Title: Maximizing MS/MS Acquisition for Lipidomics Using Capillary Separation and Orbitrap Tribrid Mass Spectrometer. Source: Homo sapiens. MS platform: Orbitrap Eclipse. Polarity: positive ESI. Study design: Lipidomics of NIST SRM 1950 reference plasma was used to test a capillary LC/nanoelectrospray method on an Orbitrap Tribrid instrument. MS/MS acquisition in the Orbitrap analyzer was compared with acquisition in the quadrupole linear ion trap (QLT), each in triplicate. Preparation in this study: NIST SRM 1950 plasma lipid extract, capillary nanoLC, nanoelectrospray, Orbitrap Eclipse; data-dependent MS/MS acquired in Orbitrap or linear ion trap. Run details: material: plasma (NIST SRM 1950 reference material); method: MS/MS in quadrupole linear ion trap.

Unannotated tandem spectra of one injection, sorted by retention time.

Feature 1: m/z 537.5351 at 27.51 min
56.9201/64; 70.9920/104; 81.0450/57; 82.9990/44; 85.1050/71; 94.9531/59; 109.1370/57; 281.3290/390; 282.2491/999; 299.2970/915; 300.0490/148; 310.3070/46; 481.3380/88; 519.8301/53

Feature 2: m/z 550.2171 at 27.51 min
223.0231/73; 227.0570/56; 238.9920/60; 240.0620/56; 241.0961/95; 356.7470/134; 384.2020/143; 385.0420/305; 426.7690/158; 440.1600/158; 441.2621/398; 468.8470/134; 496.2800/297; 497.3040/999

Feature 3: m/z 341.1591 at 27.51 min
54.9551/170; 56.9580/210; 67.0430/54; 69.0650/48; 70.9720/94; 72.9451/971; 81.0180/95; 83.0841/55; 85.0901/73; 91.0260/946; 95.0621/94; 99.0340/999; 109.1270/62; 325.0020/443

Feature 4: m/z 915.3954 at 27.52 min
141.8260/201; 181.1210/200; 183.9100/482; 287.8500/224; 305.9241/362; 506.3240/385; 507.4170/329; 529.3030/493; 649.4500/999; 654.3280/220; 685.3231/273; 773.7401/310; 832.7330/744; 847.7400/229

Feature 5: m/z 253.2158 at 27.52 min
54.9440/236; 57.0000/576; 68.9840/268; 83.0750/196; 95.0571/342; 96.9821/222; 98.9641/728; 121.0691/208; 123.1030/203; 141.0240/562; 179.0721/409; 193.1140/217; 197.0820/999; 229.0140/308

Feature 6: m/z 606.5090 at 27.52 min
370.4340/33; 383.1390/61; 439.2690/285; 495.3000/999; 551.3230/625

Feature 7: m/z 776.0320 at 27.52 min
91.0140/104; 93.0351/122; 184.0780/650; 185.1091/99; 294.3440/122; 314.3250/146; 315.2850/458; 316.3340/999; 317.3260/692; 385.3140/692; 386.3351/764; 392.2971/373; 393.3700/246; 760.3461/377

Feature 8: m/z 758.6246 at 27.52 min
183.8670/999; 496.3710/30

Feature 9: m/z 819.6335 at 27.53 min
86.0431/143; 146.9801/89; 184.0450/690; 184.9580/50; 596.6430/38; 636.2980/41; 636.6851/999; 760.6321/603

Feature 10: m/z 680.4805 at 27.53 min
264.2801/168; 282.3120/42; 283.2160/47; 440.1020/54; 441.0760/63; 495.2281/69; 496.3141/374; 497.3870/704; 552.3181/502; 553.3290/999; 608.4221/228; 608.9481/81; 609.4400/854; 665.5230/578

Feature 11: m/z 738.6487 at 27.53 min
74.0471/52; 86.0230/27; 147.0171/38; 184.0101/999; 185.0880/110; 186.0650/124; 495.1520/24; 496.2621/82; 551.4171/38; 552.3231/119; 608.4070/253; 613.5880/71; 663.5370/46; 664.4730/212

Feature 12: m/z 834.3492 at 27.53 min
86.0851/126; 146.9751/176; 184.0560/567; 185.0430/85; 285.0130/30; 314.3820/143; 341.2521/40; 342.2570/25; 355.1990/95; 356.1211/56; 628.5291/67; 649.5031/148; 650.5630/999; 774.5941/406

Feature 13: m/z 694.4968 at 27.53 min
184.0840/316; 284.1240/43; 341.2050/48; 495.3110/491; 526.0750/39; 551.3900/947; 565.4301/268; 570.6700/415; 571.1461/50; 607.4480/945; 621.4100/70; 634.3051/39; 652.3200/59; 663.5740/999

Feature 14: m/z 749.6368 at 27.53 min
86.0520/42; 146.9301/118; 184.0280/999; 185.0311/309; 186.0831/229; 187.1221/24; 603.5900/62; 625.5231/166

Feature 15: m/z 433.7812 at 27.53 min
74.9081/67; 99.0320/999; 102.0300/187; 123.0510/120; 145.1581/53; 202.1351/229; 210.7930/103; 211.1260/135; 244.9621/42; 284.0610/44; 322.7140/38; 324.3400/45; 334.7820/304; 347.6691/78

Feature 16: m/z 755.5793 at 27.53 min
86.1230/43; 184.0331/999; 185.0271/290; 186.0641/119; 570.5410/108

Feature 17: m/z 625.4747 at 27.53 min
221.0680/436; 223.0690/233; 225.0280/483; 226.0831/237; 227.0300/315; 239.0690/557; 240.0440/236; 240.9650/330; 262.2790/296; 295.0760/233; 297.0800/246; 298.9831/316; 514.3630/899; 570.4760/999

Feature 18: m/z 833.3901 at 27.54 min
86.0701/174; 125.0070/22; 147.0170/267; 184.0811/959; 314.3800/47; 341.3280/52; 491.2961/37; 629.6660/162; 651.5730/999; 775.6080/363

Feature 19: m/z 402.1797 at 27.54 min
71.0271/811; 85.0291/430; 148.8471/764; 184.1330/471; 202.1360/421; 223.9811/429; 224.9931/922; 226.1541/599; 227.0661/999; 227.9651/900; 241.0870/861; 242.0570/557; 297.9510/543; 316.1530/580

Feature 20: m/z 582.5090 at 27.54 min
66.9651/173; 68.9760/218; 264.2150/348; 283.2450/286; 285.2770/551; 309.2430/205; 311.2321/651; 313.3870/251; 337.2321/342; 412.1681/235; 441.4861/296; 529.3600/226; 547.5040/999; 555.1310/224

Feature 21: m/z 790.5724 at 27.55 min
87.0870/23; 125.0161/24; 147.0550/28; 184.0860/999; 184.9890/274; 186.0681/279; 187.0621/59; 607.5610/49; 649.5391/42; 731.5681/97

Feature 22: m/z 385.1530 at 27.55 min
91.0511/316; 149.0570/236; 151.0461/234; 167.0580/293; 169.0460/295; 220.9921/263; 223.0630/599; 224.9901/894; 225.7850/229; 227.0031/999; 238.9310/280; 241.0580/502; 299.0920/340; 301.0140/526

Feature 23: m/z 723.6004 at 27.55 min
146.9270/70; 184.0981/999; 185.0341/430; 186.0511/318; 187.0101/35; 577.5770/28; 599.5411/85; 664.4630/50; 723.6100/117

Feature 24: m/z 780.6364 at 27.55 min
86.0940/128; 146.9380/222; 184.1301/999; 185.0611/137; 576.5610/144; 597.5800/60; 598.5040/480; 722.5120/220

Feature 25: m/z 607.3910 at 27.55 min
383.2231/44; 439.3400/215; 495.3190/909; 550.9730/28; 551.4061/999

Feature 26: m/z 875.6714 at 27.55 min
104.1380/40; 125.0650/31; 184.1210/999; 185.0520/129; 305.8730/24; 692.4970/30

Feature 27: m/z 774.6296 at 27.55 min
147.0260/95; 184.1001/999; 185.0600/156; 314.3290/549; 315.3030/989; 570.6401/44; 592.5861/98; 651.5390/87; 716.5780/56

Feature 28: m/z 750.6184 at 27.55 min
88.1151/439; 147.0560/222; 184.1160/999; 185.1331/404; 186.1590/369; 359.2480/81; 361.2200/415; 387.3140/223; 390.3420/139; 604.6330/100; 607.5130/181; 626.5330/410; 663.4560/256; 750.6110/170

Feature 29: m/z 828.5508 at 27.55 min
86.0731/156; 147.0360/98; 184.0690/999; 185.0810/124; 186.0590/31; 198.0511/39; 385.0461/34; 623.4720/44; 645.5881/573; 769.5030/227

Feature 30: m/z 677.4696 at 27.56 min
184.1181/999; 185.0600/107; 186.1371/68; 453.3140/165; 494.3760/66; 495.0361/122; 508.5210/76; 509.2940/719; 509.8550/46; 551.2861/99; 565.3801/714; 620.5860/83; 621.1810/82; 621.5161/304
